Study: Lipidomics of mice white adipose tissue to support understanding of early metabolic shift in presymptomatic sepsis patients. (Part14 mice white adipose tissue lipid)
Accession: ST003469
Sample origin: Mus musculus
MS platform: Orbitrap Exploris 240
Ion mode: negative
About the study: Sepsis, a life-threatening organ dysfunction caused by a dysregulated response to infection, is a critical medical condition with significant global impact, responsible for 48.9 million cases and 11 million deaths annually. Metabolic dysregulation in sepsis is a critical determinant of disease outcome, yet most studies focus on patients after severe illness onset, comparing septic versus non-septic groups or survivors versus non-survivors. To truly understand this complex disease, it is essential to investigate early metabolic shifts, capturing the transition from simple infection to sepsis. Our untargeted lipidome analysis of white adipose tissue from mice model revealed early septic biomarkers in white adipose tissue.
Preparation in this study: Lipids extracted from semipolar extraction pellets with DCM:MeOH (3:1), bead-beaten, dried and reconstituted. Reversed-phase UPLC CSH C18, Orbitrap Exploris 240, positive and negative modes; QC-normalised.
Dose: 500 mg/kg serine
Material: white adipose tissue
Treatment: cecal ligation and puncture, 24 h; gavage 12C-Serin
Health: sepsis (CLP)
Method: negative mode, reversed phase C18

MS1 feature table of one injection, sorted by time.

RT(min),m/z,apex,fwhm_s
0.83,451.016,6.2e5,3
0.83,413.923,6.0e5,3
0.83,401.993,5.8e5,3
0.83,283.067,5.2e5,3
0.83,607.986,4.4e5,3
0.83,469.941,4.1e5,5
0.83,434.011,4.1e5,3
0.83,417.961,4.0e5,7
0.83,459.912,3.4e5,3
0.83,469.021,3.4e5,3
0.83,417.046,3.2e5,4
0.83,444.040,2.8e5,3
0.83,513.940,2.4e5,9
0.83,234.761,2.2e5,42
0.83,684.054,1.9e5,3
0.83,436.008,1.7e5,3
0.83,367.987,1.6e5,3
0.83,489.829,1.4e5,36
0.83,423.953,1.4e5,3
0.83,565.012,1.3e5,4
0.83,424.905,1.2e5,3
0.84,487.993,8.6e5,7
0.84,311.223,4.7e5,3
0.84,682.054,4.2e5,5
0.86,530.087,8.5e5,3
0.86,540.115,6.7e5,3
0.86,336.025,6.0e5,3
0.86,511.162,5.3e5,3
0.86,327.993,5.2e5,3
0.86,309.207,3.6e5,5
0.86,346.054,3.4e5,3
0.86,494.109,1.9e5,3
0.87,459.039,9.6e5,8
0.87,325.996,7.5e5,3
0.88,642.033,9.2e5,3
0.88,623.109,4.8e5,3
0.88,650.065,2.1e5,3
0.88,625.107,1.6e5,3
0.89,313.078,8.9e5,3
0.89,445.976,8.8e5,5
0.89,299.026,8.7e5,5
0.89,451.966,8.7e5,4
0.89,470.978,7.6e5,4
0.89,606.057,7.1e5,3
0.89,456.005,5.7e5,4
0.89,568.128,5.6e5,3
0.89,311.169,5.6e5,7
0.89,297.047,5.0e5,4
0.89,678.081,3.7e5,3
0.89,697.127,3.2e5,2
0.89,716.052,3.2e5,3
0.89,497.034,3.2e5,4
0.89,756.073,3.1e5,3
0.89,300.026,3.0e5,3
0.89,472.054,2.5e5,4
0.89,433.041,2.3e5,3
0.89,479.029,2.3e5,3
0.89,604.105,2.1e5,3
0.89,301.023,1.6e5,4
0.89,502.008,1.4e5,3
0.89,402.975,1.4e5,3
0.89,592.004,1.3e5,5
0.89,586.820,1.3e5,12
0.89,248.900,1.3e5,22
0.90,497.954,5.6e5,4
0.90,507.983,5.3e5,4
0.90,460.950,5.2e5,3
0.90,515.960,3.8e5,3
0.90,525.988,3.7e5,4
0.90,473.054,3.7e5,4
0.90,474.991,3.3e5,3
0.90,740.042,3.3e5,3
0.90,651.122,2.7e5,3
0.90,445.060,2.3e5,4
0.90,464.962,2.2e5,3
0.90,396.001,2.1e5,3
0.90,403.048,1.9e5,3
0.90,421.226,1.8e5,4
0.90,491.979,1.6e5,3
0.90,550.031,1.3e5,4
0.91,489.014,5.2e5,4
0.91,535.019,2.3e5,5
0.91,507.025,1.4e5,4
0.92,666.059,7.1e5,3
0.92,507.939,2.5e5,3
0.93,443.985,1.2e6,4
0.93,423.927,9.6e5,4
0.93,209.013,9.4e5,3
0.93,427.921,1.8e5,4
0.96,473.074,2.0e5,4
0.96,491.998,1.7e5,4
0.98,224.027,3.1e5,5
0.98,225.025,2.5e5,5
0.98,683.074,2.0e5,3
0.99,402.974,1.4e5,6
1.00,562.012,5.3e5,5
1.00,215.868,4.7e5,9
1.00,217.866,3.3e5,9
1.00,239.949,2.9e5,3
1.00,225.897,2.7e5,10
1.00,229.920,2.0e5,10
1.00,231.918,1.5e5,9
1.00,537.931,1.4e5,5
1.00,204.974,1.3e5,12
1.00,547.960,1.3e5,4
1.00,352.854,1.3e5,4
1.00,227.894,1.3e5,3
1.00,233.155,1.3e5,3
1.00,482.811,1.2e5,3
1.01,517.968,6.8e5,3
1.01,551.984,4.8e5,5
1.01,740.042,2.2e5,3
1.01,500.908,1.7e5,3
1.01,501.904,1.6e5,4
1.01,519.966,1.6e5,5
1.01,209.834,1.4e5,15
1.02,519.006,1.5e5,5
1.02,716.052,1.4e5,3
1.03,219.845,5.3e5,11
1.03,533.058,3.8e5,5
1.03,221.842,3.6e5,11
1.03,489.049,3.1e5,4
1.03,507.975,2.9e5,3
1.03,359.084,2.8e5,3
1.03,493.923,1.6e5,3
1.03,564.011,1.3e5,6
1.04,565.012,2.0e5,3
1.05,295.228,4.3e5,5
1.05,756.072,3.0e5,3
1.05,475.052,2.8e5,3
1.05,524.278,2.5e5,3
1.06,533.998,9.0e5,2
1.06,517.935,8.7e5,3
1.06,293.212,3.2e5,6
1.06,549.916,2.5e5,3
1.06,551.914,2.4e5,3
1.06,477.050,2.4e5,4
1.06,588.331,1.4e5,5
1.07,425.053,8.3e5,4
1.07,801.139,3.7e5,3
1.07,754.094,2.0e5,3
1.07,452.072,1.6e5,3
1.08,845.164,8.5e5,3
1.08,815.061,7.7e5,3
1.08,203.087,7.4e5,4
1.08,530.024,6.1e5,4
1.08,582.002,6.1e5,4
1.08,509.966,4.5e5,5
1.08,203.074,4.0e5,3
1.08,826.117,3.7e5,3
1.08,827.119,3.7e5,2
1.08,546.073,3.1e5,4
1.08,201.071,2.5e5,3
1.08,475.071,2.5e5,5
1.08,470.019,2.2e5,3
1.08,818.039,1.7e5,3
1.08,624.049,1.3e5,3
1.10,519.995,1.2e6,5
1.10,517.968,8.5e5,3
1.10,814.061,8.2e5,3
1.10,571.973,7.4e5,5
1.10,544.997,6.9e5,4
1.10,497.910,6.2e5,5
1.10,534.969,5.6e5,5
1.10,552.273,5.5e5,3
1.10,547.073,5.1e5,5
1.10,508.940,4.6e5,5
1.10,564.331,3.9e5,6
1.10,589.979,3.6e5,5
1.10,553.048,3.5e5,4
1.10,549.010,3.2e5,4
1.10,477.068,2.8e5,4
1.10,817.056,2.4e5,3
1.10,519.078,2.0e5,5
1.10,365.884,1.8e5,29
1.10,565.998,1.6e5,4
1.10,555.970,1.5e5,5
1.10,576.028,1.5e5,4
1.11,500.278,4.4e5,3
1.11,571.053,3.5e5,5
1.11,600.007,3.1e5,5
1.11,547.939,3.1e5,5
1.11,549.937,2.8e5,5
1.11,538.981,2.1e5,5
1.11,221.155,1.7e5,3
1.11,852.036,1.6e5,3
1.11,614.020,1.5e5,4
1.12,419.050,2.7e5,3
1.12,860.067,1.7e5,2
1.13,545.912,2.1e5,3
1.13,543.915,1.7e5,3
1.13,537.018,1.3e5,4
1.13,553.945,1.3e5,3
1.14,551.983,4.2e5,7
1.14,562.012,3.4e5,5
1.14,297.243,1.5e5,5
1.15,528.273,8.0e5,3
1.15,533.058,3.2e5,7
1.15,231.917,1.3e5,17
1.17,609.038,7.0e5,3
